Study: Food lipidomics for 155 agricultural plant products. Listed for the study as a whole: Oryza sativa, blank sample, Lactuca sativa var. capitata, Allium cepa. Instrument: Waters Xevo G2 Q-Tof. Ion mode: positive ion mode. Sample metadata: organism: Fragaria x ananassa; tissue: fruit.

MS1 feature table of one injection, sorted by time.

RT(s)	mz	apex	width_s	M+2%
504	979.809	3.3e2	11	-
505	147.931	6.1e2	13	-
505	139.130	5.6e2	6	-
505	183.149	4.3e2	9	-
505	870.740	3.6e2	16	-
507	994.851	6.9e2	19	-
507	894.737	6.3e2	13	-
508	811.749	4.4e2	5	-
508	863.749	2.4e2	10	-
510	930.750	7.1e2	18	-
510	978.860	5.2e2	11	-
510	999.828	3.3e2	14	-
510	969.860	3.0e2	12	-
511	931.828	1.0e3	7	-
511	147.928	8.6e2	9	-
511	1005.847	6.3e2	17	-
511	111.091	6.3e2	30	-
511	979.883	2.2e2	9	-
513	810.755	7.1e2	13	-
513	190.961	6.6e2	24	-
513	959.861	3.3e2	14	-
513	977.871	2.3e2	13	-
515	601.509	1.0e3	9	-
515	836.772	6.9e2	9	-
515	958.825	6.2e2	13	-
515	901.363	6.1e2	12	-
515	125.112	5.9e2	15	-
515	902.061	4.9e2	9	-
515	986.849	4.5e2	12	-
515	690.510	4.2e2	9	-
515	989.837	3.4e2	14	-
515	171.152	3.3e2	10	-
515	982.879	2.8e2	13	-
517	957.847	9.6e2	17	-
517	990.658	9.5e2	10	-
517	601.522	7.9e2	12	-
517	1003.869	4.9e2	9	-
517	1005.909	2.9e2	9	-
519	980.832	8.2e2	21	-
519	985.866	6.9e2	11	-
